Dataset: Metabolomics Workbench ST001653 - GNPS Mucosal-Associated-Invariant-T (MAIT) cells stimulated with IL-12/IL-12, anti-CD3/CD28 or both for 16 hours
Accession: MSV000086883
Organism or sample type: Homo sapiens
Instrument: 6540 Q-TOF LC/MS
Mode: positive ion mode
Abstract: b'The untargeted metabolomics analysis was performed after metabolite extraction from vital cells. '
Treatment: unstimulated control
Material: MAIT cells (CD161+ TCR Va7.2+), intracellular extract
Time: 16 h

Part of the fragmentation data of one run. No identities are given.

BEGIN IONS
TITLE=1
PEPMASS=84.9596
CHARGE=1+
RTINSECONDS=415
60.4530 5
69.0321 100
END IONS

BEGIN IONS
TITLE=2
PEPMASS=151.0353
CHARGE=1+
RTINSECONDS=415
65.9397 17
66.0188 82
67.9357 24
67.9427 25
68.9425 60
68.9811 100
69.9859 15
82.0154 32
104.9556 31
111.9216 12
END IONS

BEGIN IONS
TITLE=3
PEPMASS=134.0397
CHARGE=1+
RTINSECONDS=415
63.0837 12
75.0002 100
91.0360 62
91.0661 5
91.0894 5
92.9101 8
102.0125 36
118.9177 97
119.0332 51
END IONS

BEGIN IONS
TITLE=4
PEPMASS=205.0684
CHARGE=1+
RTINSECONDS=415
82.9429 48
136.9805 18
138.9636 100
138.9867 20
139.0188 5
145.8984 35
147.9123 79
147.9487 6
160.9093 49
160.9347 12
END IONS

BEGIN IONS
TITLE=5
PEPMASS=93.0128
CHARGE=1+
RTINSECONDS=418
75.0164 59
77.0374 100
78.0342 62
88.9275 13
END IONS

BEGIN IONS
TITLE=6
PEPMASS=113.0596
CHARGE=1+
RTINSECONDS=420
70.0648 60
70.0964 2
71.0575 8
71.9280 13
72.9360 100
72.9609 7
75.0003 54
85.9642 38
85.9898 4
END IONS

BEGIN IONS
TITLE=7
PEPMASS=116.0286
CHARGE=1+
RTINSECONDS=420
70.0645 100
72.0792 50
72.9355 87
73.0900 35
75.0748 5
86.0131 80
87.9428 14
END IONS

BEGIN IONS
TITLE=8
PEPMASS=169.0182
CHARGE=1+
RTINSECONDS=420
68.9824 67
71.0487 47
72.9360 29
81.0019 91
81.0528 21
94.9671 99
104.9622 10
109.0976 100
112.9915 46
150.9823 6
END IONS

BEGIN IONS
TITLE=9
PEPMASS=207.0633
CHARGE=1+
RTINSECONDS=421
81.9507 5
123.0137 95
123.0612 7
125.0297 73
125.0766 7
127.9528 70
140.9595 83
168.9059 100
169.0167 51
END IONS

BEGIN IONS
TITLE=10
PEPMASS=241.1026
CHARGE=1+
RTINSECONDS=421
84.9594 73
84.9989 5
111.9964 20
123.0156 6
138.9821 100
196.0603 24
196.9940 13
199.9275 82
202.1054 73
218.1110 31
END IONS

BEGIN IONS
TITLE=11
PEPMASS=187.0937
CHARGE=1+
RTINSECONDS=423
84.9582 35
96.9592 85
100.9587 100
127.0336 20
130.0845 21
130.8982 41
142.0574 6
144.0786 21
151.0781 7
171.0416 21
END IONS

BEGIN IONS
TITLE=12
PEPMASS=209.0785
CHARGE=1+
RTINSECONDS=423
100.9904 59
122.9679 66
123.8538 27
125.0237 26
127.8851 100
143.0027 59
149.9074 79
149.9450 7
152.9765 15
168.9059 53
END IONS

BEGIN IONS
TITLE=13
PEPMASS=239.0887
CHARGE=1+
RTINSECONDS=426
115.9644 63
119.0833 100
125.9388 63
176.8566 45
177.8414 24
188.1300 14
195.1893 16
222.0737 47
222.2144 15
222.9160 68
END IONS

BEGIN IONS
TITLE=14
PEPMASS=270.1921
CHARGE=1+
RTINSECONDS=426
60.0538 43
60.9501 31
84.9584 54
156.8872 40
162.8735 83
182.9354 54
210.9146 35
212.1447 100
225.9115 60
266.8796 87
END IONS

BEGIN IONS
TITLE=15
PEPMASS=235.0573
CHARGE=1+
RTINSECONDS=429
71.9077 18
82.9803 38
145.0155 62
149.9092 100
151.9211 72
154.9042 70
166.9060 27
168.8508 28
168.9195 48
192.8555 94
END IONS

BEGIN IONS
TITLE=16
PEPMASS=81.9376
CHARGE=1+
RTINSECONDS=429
60.6199 100
81.9397 95
END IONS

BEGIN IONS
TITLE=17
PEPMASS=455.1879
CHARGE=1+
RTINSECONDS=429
136.0588 25
267.1060 28
321.7324 96
331.7899 40
353.8419 86
372.1543 88
381.2265 34
393.8309 32
436.1969 31
455.1866 100
END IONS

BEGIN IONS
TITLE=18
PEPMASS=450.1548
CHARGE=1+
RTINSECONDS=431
84.0451 48
84.9604 56
136.0590 96
179.0468 65
250.0895 100
349.7000 35
375.1256 23
378.7543 46
380.2615 26
393.7664 30
END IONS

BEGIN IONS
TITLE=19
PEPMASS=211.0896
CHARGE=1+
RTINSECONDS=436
81.0708 64
89.0572 31
90.9028 34
96.9608 100
109.0471 35
120.9486 53
122.0597 18
139.8607 14
148.9083 39
165.8812 68
END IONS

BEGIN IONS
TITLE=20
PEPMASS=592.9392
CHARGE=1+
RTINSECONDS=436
97.0269 65
136.0596 78
152.0548 47
289.2799 27
446.8857 27
453.2463 48
511.3345 55
544.9100 48
546.9378 69
568.7734 100
END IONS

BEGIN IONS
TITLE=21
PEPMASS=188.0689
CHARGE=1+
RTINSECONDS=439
91.0558 25
100.0748 45
101.9634 37
117.0682 35
118.0640 94
119.0881 28
142.0627 100
143.0699 36
146.0565 98
172.9365 48
END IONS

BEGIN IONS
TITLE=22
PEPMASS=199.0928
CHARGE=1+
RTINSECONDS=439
62.0598 29
96.9557 10
102.0905 100
112.9551 23
123.1134 24
123.9918 4
130.8971 9
151.9197 21
157.0981 19
182.9700 13
END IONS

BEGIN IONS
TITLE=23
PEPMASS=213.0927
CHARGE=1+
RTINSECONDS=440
101.9407 55
122.9681 58
141.9099 100
141.9318 19
141.9725 3
END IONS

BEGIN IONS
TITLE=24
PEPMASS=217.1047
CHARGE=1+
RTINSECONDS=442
60.0433 41
80.9460 20
108.0426 71
111.8699 18
118.9184 12
136.9303 43
137.1639 10
167.8666 24
175.9861 19
217.1033 100
END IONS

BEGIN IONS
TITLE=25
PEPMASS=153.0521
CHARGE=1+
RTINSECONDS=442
65.9399 33
69.0338 99
69.0565 16
70.9802 93
71.0159 8
104.9558 69
134.8933 100
134.9121 21
134.9279 12
147.1547 14
END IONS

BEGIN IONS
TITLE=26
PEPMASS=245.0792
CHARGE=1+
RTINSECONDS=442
84.9571 44
112.9867 40
131.0847 49
140.9157 66
142.9248 32
146.9511 100
164.0983 15
172.8587 29
174.9838 47
188.9046 69
END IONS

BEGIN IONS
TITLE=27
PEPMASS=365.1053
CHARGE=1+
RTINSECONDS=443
134.1732 5
137.0640 87
204.0567 100
218.8434 86
242.9239 60
269.8307 28
282.7658 15
291.7920 24
323.8296 44
336.7843 84
END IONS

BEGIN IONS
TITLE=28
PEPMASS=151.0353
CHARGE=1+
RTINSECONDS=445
65.9244 46
66.0183 100
67.9444 61
68.9810 32
69.9859 42
93.9737 22
96.9379 9
107.9631 15
111.0099 24
135.0894 20
END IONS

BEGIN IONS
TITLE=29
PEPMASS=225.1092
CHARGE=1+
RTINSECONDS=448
72.9377 100
72.9701 6
72.9825 5
84.9601 16
112.0472 56
150.9781 14
152.9203 20
163.9648 17
166.0986 19
END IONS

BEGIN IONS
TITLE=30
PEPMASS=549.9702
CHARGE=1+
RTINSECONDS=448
86.0587 31
136.0611 100
232.0791 47
302.8777 34
340.9585 23
398.8959 21
402.8748 40
452.9944 25
471.3427 63
517.0620 41
END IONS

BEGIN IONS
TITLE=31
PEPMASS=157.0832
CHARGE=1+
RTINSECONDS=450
71.9310 27
72.9368 36
72.9872 100
73.9874 18
81.0679 14
89.9397 28
96.9585 9
118.9811 50
133.0852 43
142.0607 11
END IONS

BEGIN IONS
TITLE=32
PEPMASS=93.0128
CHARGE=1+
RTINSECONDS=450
62.9878 100
63.0114 11
END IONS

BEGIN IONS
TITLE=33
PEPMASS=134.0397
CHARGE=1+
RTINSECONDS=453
60.9860 70
62.9819 74
75.0015 42
76.9971 94
79.9409 62
92.8988 42
93.0119 100
93.0577 46
93.1196 37
120.9536 33
END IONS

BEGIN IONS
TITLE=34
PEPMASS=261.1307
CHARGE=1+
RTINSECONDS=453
60.0559 100
74.9303 42
84.9603 84
104.9826 36
116.1060 82
139.9859 83
185.8940 33
198.8830 38
204.0971 32
215.8705 58
END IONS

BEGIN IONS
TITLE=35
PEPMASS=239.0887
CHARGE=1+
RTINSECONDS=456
72.0558 13
74.9311 68
103.9599 38
135.0047 11
199.8535 26
222.9143 100
222.9964 3
236.8926 3
END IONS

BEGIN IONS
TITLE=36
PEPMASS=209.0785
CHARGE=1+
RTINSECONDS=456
73.8833 28
80.9639 52
98.9884 25
118.9212 49
122.9681 71
137.8848 86
142.0846 39
151.8652 93
153.0187 100
161.8709 54
END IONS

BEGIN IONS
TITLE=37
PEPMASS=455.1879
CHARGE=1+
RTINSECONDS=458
135.0524 62
187.1059 89
249.8268 94
299.3475 21
329.1960 17
340.8799 100
364.7409 60
383.0320 72
397.7011 15
419.7000 40
END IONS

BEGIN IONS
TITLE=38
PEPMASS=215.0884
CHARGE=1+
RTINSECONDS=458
76.0911 10
83.0481 100
83.0889 3
96.9591 22
124.9426 18
128.9824 46
138.9101 31
141.9669 11
192.8496 43
198.9297 57
END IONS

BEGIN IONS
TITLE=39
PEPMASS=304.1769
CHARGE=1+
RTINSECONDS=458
136.9278 35
142.0148 100
154.8546 41
174.9443 13
204.1868 19
211.0222 58
217.1405 13
221.0013 63
245.8492 80
246.1341 100
END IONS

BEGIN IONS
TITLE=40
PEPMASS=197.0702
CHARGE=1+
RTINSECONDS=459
120.9525 100
120.9859 10
137.0591 26
148.9655 47
149.0009 8
183.8218 4
190.8824 6
191.1745 16
END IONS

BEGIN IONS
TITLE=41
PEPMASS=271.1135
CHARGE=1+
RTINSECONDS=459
123.1118 40
123.1345 6
140.9113 75
140.9469 7
156.8886 100
160.1607 4
198.9323 50
208.8507 44
248.0846 8
END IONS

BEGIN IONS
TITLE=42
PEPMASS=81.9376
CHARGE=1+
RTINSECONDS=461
67.5562 4
73.3438 2
79.9406 35
81.9365 100
END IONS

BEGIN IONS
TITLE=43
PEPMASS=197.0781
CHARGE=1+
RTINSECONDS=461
96.9598 89
96.9894 8
109.1026 24
112.9558 58
113.9644 27
115.0006 71
120.9529 100
126.0547 46
140.9505 7
156.8869 34
END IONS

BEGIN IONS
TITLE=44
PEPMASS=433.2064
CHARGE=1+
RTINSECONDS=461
68.0249 100
89.0720 40
136.0593 73
154.9428 11
155.0704 56
248.7238 67
252.8952 30
291.0867 9
336.9302 15
399.8993 53
END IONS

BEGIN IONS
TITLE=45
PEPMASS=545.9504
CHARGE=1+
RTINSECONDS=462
137.0662 57
346.0333 46
394.7855 62
399.3436 96
422.8902 82
437.7012 100
443.7632 80
452.6770 79
475.3488 93
483.8570 42
END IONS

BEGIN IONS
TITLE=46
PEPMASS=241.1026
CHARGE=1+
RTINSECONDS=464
72.9356 49
74.9317 42
102.0889 78
116.9305 67
120.9066 49
123.9022 100
153.0872 40
178.1028 49
191.8935 63
197.1629 38
END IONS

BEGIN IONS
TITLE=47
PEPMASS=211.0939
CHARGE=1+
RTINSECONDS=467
94.9411 7
121.0967 49
128.9838 31
138.0507 59
138.9586 10
139.0897 8
140.9165 100
152.9793 96
153.0198 6
211.0928 19
END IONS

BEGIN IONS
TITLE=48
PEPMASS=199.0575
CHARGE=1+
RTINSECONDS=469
62.0617 21
87.9596 17
88.0744 17
96.9591 19
102.0897 100
110.9590 17
113.9599 27
122.9477 23
126.9967 18
188.9397 12
END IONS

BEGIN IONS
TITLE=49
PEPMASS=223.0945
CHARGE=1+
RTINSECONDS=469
65.0369 24
69.0693 21
132.9031 20
134.9113 19
135.8679 36
137.9639 100
141.9378 32
149.0224 47
151.9199 19
160.9083 20
END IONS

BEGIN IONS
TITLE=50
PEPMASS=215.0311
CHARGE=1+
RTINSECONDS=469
83.0482 100
105.9164 17
127.9769 34
140.9131 40
155.0688 26
169.0541 75
END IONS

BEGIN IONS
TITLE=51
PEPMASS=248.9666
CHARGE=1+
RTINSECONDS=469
76.0377 45
80.9477 31
84.9591 100
97.0249 45
110.9992 42
136.0592 45
145.9809 31
201.8794 45
212.9442 35
214.9422 32
END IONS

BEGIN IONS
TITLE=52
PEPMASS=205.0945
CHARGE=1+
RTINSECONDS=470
60.9572 78
60.9786 10
63.9268 29
86.0574 28
92.9398 25
92.9587 5
144.9704 100
145.0078 5
145.0399 6
176.9047 77
END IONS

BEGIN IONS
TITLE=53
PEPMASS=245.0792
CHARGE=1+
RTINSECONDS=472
72.0806 22
84.9593 79
95.0480 88
118.9206 19
128.8696 100
136.0744 24
163.9312 22
175.7968 15
230.1685 67
235.0968 9
END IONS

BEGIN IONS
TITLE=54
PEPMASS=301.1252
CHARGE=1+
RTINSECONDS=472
213.8629 60
215.9740 23
217.1280 46
220.8704 34
224.8564 23
239.9935 90
254.9297 27
266.8770 24
270.8104 53
301.1262 100
END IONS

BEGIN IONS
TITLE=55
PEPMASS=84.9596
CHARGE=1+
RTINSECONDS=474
63.7343 15
68.1292 9
70.9436 30
84.9605 100
END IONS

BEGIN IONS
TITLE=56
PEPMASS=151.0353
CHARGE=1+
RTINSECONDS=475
66.0188 60
66.9320 23
67.0186 33
67.9471 32
68.0160 40
68.9809 100
84.9378 53
84.9606 7
97.9377 49
110.0095 14
END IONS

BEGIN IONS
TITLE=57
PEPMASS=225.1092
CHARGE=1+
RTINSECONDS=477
74.0936 62
84.9588 63
93.9746 87
98.9449 69
112.9674 62
115.0929 27
139.9607 100
139.9833 20
150.9108 47
190.9323 39
END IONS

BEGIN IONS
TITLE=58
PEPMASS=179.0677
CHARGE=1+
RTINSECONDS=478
84.0419 28
95.9744 100
96.0134 6
97.9691 14
119.0484 61
120.9533 93
122.0883 24
136.9602 6
138.9638 38
161.9774 28
END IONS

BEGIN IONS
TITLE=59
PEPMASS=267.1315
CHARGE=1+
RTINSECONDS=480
79.9497 21
97.9686 19
109.0774 62
116.0157 49
211.0915 81
211.1417 19
224.1233 44
232.8974 46
233.0687 35
267.1286 100
END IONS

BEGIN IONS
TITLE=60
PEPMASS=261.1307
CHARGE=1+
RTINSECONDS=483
84.0433 8
84.9613 31
130.9244 17
132.1004 6
181.0919 12
189.2176 4
201.8858 23
213.1959 6
223.1764 6
261.1311 100
END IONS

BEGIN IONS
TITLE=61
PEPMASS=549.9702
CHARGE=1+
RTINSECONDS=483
136.0595 84
179.0697 41
306.8169 55
352.7710 100
395.7337 27
455.2978 27
513.9531 28
515.9796 58
532.9546 62
542.3156 42
END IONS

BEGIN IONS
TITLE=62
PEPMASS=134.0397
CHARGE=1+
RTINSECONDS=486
60.9852 64
75.0019 100
75.0389 4
75.0808 4
79.0524 19
88.0142 30
93.0094 13
118.9223 27
121.0896 72
122.0275 9
END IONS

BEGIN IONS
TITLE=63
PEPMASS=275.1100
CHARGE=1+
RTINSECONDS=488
84.9601 49
157.0135 26
162.8310 21
172.8620 26
200.9830 21
234.8520 35
235.7703 25
259.1104 46
260.1216 21
275.1085 100
END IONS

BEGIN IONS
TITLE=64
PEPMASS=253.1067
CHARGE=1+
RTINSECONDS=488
87.0439 43
126.1307 19
140.9183 100
207.8298 26
239.9385 11
END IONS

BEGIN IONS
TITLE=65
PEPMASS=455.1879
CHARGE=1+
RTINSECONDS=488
97.0629 13
157.1662 10
171.1123 40
226.9930 10
274.8596 8
325.1881 31
360.3574 24
368.1529 11
393.3488 10
455.1883 100
END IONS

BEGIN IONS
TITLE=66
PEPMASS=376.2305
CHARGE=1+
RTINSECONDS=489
102.0913 100
148.0623 65
148.1115 4
162.2045 6
290.2918 8
291.9705 13
301.7317 8
303.1346 5
339.3768 3
340.8316 15
END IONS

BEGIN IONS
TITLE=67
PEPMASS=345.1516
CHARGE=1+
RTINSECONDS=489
77.9044 2
84.0792 100
84.1159 5
102.8876 6
136.0593 47
136.0713 67
244.1499 36
285.8072 53
333.9604 8
END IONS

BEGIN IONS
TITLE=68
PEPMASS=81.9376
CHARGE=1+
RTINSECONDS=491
65.9644 99
81.9364 100
END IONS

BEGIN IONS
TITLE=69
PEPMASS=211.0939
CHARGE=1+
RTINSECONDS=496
85.0262 73
94.9653 36
108.0678 26
122.9692 73
136.9294 92
154.9729 61
155.0808 65
164.9232 31
172.8627 76
174.8748 100
END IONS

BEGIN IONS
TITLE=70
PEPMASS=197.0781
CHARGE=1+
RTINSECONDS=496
68.9818 28
84.9571 6
96.9609 100
96.9886 9
102.9466 29
108.0810 73
113.9625 76
135.8705 85
140.9678 9
182.1548 28
END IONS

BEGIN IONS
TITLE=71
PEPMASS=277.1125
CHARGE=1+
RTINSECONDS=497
74.0566 41
100.9907 62
124.9908 26
134.0977 83
142.0846 65
145.0203 100
186.0677 41
187.0512 42
232.8699 85
259.1128 99
END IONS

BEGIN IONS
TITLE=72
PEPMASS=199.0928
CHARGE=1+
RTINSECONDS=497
62.0614 27
62.0754 8
84.9581 71
87.9585 52
96.9605 43
102.0903 100
111.9612 15
115.9780 71
136.9319 35
199.0962 19
END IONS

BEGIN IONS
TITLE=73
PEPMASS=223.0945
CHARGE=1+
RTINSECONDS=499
93.9754 90
96.9598 67
97.9437 81
133.9104 63
136.0742 20
137.9617 100
149.0227 30
151.9191 98
179.9283 43
188.8369 50
END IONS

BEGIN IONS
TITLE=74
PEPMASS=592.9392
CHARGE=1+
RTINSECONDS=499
136.0601 100
146.9690 21
150.1742 18
342.9812 41
395.9141 35
432.7722 31
458.7693 23
483.7542 24
494.3991 26
560.9160 36
END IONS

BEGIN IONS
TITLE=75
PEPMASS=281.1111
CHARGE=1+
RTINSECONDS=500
86.0929 33
120.0783 100
133.0850 63
133.1155 8
199.9270 53
210.0578 22
222.9114 46
232.8458 64
232.8737 15
236.0997 16
END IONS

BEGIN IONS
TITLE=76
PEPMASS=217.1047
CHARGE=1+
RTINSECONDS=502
88.9510 31
101.0158 33
102.0123 50
105.0350 57
115.0060 50
155.0688 40
168.9070 46
176.9845 23
177.8770 24
217.1045 100
END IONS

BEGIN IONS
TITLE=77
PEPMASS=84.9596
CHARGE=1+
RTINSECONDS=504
68.0237 83
69.9370 100
END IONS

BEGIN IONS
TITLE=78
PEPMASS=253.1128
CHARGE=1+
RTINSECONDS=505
84.9586 25
89.0595 100
99.0145 2
115.0000 4
133.0841 6
140.9196 12
140.9420 3
170.9276 5
188.9265 4
208.9802 5
END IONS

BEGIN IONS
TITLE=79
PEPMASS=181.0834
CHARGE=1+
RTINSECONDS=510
95.0476 9
95.9721 14
97.9688 100
98.1070 4
98.9706 8
100.9302 8
101.9513 4
108.9769 16
126.9877 8
137.9620 4
END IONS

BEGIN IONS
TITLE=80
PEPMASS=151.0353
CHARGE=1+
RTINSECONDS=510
66.0174 73
66.0566 4
68.9821 100
69.9828 49
70.0756 6
95.0640 22
104.9570 58
110.0080 48
111.9284 9
151.0313 35
END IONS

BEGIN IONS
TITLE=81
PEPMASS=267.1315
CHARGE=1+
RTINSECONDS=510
84.9585 100
110.9807 15
142.9460 43
158.8669 12
159.0627 24
198.9313 22
204.9021 17
220.8838 34
222.9175 12
267.1287 29
END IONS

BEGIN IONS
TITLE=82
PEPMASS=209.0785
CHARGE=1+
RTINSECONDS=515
84.9612 84
84.9976 6
85.0416 59
96.9353 25
105.0352 23
116.9327 100
116.9786 10
136.9302 20
149.9063 24
END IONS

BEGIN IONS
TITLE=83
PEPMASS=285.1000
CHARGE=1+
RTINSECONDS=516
146.9710 29
172.8590 28
184.1317 17
198.0909 60
198.1018 36
199.0327 21
201.8758 65
227.8779 100
228.0771 74
275.9992 42
END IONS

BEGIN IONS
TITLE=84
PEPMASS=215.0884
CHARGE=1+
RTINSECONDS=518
73.0266 73
80.9489 43
100.0757 22
139.0048 24
144.9160 100
162.0546 47
163.0142 35
169.1332 36
175.1357 86
215.0915 78
END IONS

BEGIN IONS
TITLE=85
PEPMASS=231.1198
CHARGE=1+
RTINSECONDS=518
80.0555 23
96.9180 24
97.1012 81
156.8878 60
163.1081 33
182.9341 79
190.0085 73
197.0684 100
198.1229 61
231.1205 54
END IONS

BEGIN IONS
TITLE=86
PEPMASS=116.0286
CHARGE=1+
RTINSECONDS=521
60.9863 98
61.0197 6
72.9859 100
73.0282 82
73.0776 2
74.9285 57
74.9514 4
91.1278 8
96.9588 36
END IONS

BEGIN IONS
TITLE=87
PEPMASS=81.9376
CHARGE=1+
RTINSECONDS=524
65.9656 100
65.9885 11
66.0091 6
81.9350 21
END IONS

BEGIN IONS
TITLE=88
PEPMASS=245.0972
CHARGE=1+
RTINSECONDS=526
84.9595 86
85.0287 60
87.0422 72
160.9662 38
161.0769 24
188.0694 100
189.0039 26
206.1252 21
212.9439 27
245.1006 72
END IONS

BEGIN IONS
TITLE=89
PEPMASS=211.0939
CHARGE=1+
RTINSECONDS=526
73.9342 49
122.9678 51
131.9498 49
138.9611 100
138.9944 9
143.1424 8
151.9212 70
152.9011 55
164.9364 12
211.0953 34
END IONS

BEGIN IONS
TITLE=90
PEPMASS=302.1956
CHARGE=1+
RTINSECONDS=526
102.0883 39
105.0683 30
123.1157 48
137.9225 33
139.0602 25
146.0530 37
184.1696 71
202.8515 23
259.0716 76
302.1925 100
END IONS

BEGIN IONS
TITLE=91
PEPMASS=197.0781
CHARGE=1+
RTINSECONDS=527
84.9603 100
95.9704 49
96.9628 42
102.9457 31
110.9746 27
113.9637 33
118.9192 60
124.9663 67
136.0881 39
180.0634 43
END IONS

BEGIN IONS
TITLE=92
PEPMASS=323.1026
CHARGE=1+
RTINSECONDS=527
135.0545 26
145.0169 38
167.0553 33
191.8542 26
197.1272 29
224.1347 43
228.9030 41
233.0708 79
234.0705 26
277.0934 100
END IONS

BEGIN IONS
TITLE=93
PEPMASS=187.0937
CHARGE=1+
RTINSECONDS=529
85.0293 53
85.0662 4
100.9560 100
100.9891 31
101.9633 34
104.9592 19
107.0835 41
146.0570 27
146.9729 18
171.0548 46
END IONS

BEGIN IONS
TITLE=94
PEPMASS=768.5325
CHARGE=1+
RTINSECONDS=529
528.5865 25
626.7136 71
691.5657 27
714.0992 47
714.7869 25
719.3594 21
724.5563 13
733.1514 12
737.3398 10
768.5319 100
END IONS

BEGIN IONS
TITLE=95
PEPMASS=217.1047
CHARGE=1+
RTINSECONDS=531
70.9794 18
86.0961 30
99.0451 76
112.9904 10
118.9184 31
127.1199 9
149.0142 29
152.9746 27
198.9227 39
217.1044 100
END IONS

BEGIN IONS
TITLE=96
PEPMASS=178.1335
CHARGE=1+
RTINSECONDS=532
72.0794 57
72.9885 5
95.9736 86
104.9560 23
120.9526 41
133.0767 46
136.9281 10
137.1684 18
138.9585 12
178.1323 100
END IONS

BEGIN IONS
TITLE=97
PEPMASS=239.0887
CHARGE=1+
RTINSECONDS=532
73.0282 62
84.9603 37
89.0579 65
90.0655 30
113.9632 44
167.0678 36
182.9603 25
194.0579 21
194.9191 100
198.0414 23
END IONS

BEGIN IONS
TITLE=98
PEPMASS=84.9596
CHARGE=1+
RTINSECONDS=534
76.2754 70
76.3021 7
81.9361 100
81.9643 7
END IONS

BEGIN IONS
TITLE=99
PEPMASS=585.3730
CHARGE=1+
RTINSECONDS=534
84.0819 12
136.0622 8
184.0955 8
184.1668 8
202.1066 7
284.1854 31
385.2666 15
443.2391 6
473.8368 5
585.3742 100
END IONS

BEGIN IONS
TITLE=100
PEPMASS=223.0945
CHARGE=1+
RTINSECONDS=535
80.0129 81
84.9572 28
96.9617 16
110.9528 52
136.0714 50
136.9276 11
137.9613 100
144.9312 29
149.0229 92
160.9618 50
END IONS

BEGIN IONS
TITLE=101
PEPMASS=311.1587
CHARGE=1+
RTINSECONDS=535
90.9741 25
140.0557 15
141.0659 16
172.9332 28
213.0865 15
213.8606 11
253.1159 36
293.1441 18
295.1634 27
311.1621 100
END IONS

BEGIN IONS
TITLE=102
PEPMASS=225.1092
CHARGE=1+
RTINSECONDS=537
65.9641 64
80.9492 78
90.9775 90
96.9365 92
147.0422 93
149.0229 94
153.9101 100
156.8902 88
206.8862 91
208.1035 77
END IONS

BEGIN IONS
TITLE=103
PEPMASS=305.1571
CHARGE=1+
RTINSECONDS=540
84.9592 67
112.0376 52
138.0223 100
173.8796 82
208.8085 60
216.8287 58
247.8465 55
264.0779 71
297.7697 77
305.1542 61
END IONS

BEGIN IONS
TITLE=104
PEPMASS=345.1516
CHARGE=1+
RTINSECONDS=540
123.1150 7
133.1682 6
166.0810 9
167.9982 20
172.1303 17
271.2690 5
298.9024 18
305.2673 8
309.8224 13
345.1500 100
END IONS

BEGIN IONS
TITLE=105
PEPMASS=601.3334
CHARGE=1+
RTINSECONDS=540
268.1541 23
310.1767 28
407.2278 100
408.2260 15
469.8437 18
505.8810 21
505.8999 18
510.6828 14
519.6894 22
548.8898 14
END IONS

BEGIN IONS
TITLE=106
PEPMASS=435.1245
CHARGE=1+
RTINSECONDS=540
104.1034 25
119.0344 38
222.1479 22
298.3206 15
342.2764 8
342.8014 7
344.8452 12
367.9974 18
377.7647 6
435.1250 100
END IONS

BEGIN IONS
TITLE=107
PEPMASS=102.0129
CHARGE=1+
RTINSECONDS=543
60.0817 55
60.9863 100
61.0851 11
62.9811 20
END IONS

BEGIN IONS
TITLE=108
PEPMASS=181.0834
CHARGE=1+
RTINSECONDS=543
65.0391 12
74.9536 5
83.9419 9
84.0795 9
95.9725 14
97.9685 100
99.9343 6
100.9318 57
101.9455 5
104.9574 8
END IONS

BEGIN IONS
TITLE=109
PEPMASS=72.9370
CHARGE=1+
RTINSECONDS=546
67.9221 100
END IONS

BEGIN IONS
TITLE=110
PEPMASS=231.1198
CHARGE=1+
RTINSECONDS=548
83.0154 27
100.0743 17
111.0405 40
126.0620 21
158.8905 37
173.8911 19
182.9333 67
182.9612 24
205.8866 17
231.1200 100
END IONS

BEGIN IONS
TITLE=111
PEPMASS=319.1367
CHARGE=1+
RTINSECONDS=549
102.0905 72
154.0055 50
240.8792 23
241.7906 64
255.8412 34
262.8576 45
279.8388 26
286.9295 23
303.1406 100
319.1358 99
END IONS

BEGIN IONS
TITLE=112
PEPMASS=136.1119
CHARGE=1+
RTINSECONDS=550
71.9401 20
72.9353 53
93.0677 28
106.0648 77
106.1021 5
110.0614 73
118.9213 100
121.0621 71
121.0874 85
136.1099 93
END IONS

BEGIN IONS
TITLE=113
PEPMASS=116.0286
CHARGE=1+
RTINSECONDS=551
60.9866 48
63.0040 57
72.0807 100
72.1031 9
72.9870 38
76.9986 56
86.0157 45
86.9279 15
98.0768 68
98.1175 6
END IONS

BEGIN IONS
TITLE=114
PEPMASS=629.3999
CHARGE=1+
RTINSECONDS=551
245.1335 16
246.1323 23
284.1859 15
328.2072 31
476.7584 12
479.2541 11
508.6683 10
538.7096 11
604.5402 31
629.4008 100
END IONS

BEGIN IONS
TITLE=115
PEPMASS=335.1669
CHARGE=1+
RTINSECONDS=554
90.9772 58
99.0450 46
106.0839 21
254.8566 21
280.8514 21
282.8803 37
286.9416 24
303.1380 28
318.1200 19
335.1676 100
END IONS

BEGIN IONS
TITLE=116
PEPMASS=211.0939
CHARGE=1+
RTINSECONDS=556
84.0812 52
93.9744 55
99.0461 61
122.9680 68
124.9633 68
126.9814 54
150.0859 62
152.9797 100
165.9876 40
211.0977 64
END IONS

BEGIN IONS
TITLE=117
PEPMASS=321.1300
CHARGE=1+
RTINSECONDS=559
73.0269 48
100.9899 76
124.9170 55
143.0885 46
145.0155 69
146.0217 38
189.0414 100
233.0704 89
246.1307 43
277.0937 82
END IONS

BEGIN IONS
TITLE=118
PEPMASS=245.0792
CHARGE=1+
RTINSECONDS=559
72.0793 11
85.0282 100
85.0665 2
85.1218 3
86.0945 24
102.0880 6
103.0817 8
118.0470 12
141.8516 4
142.0825 12
END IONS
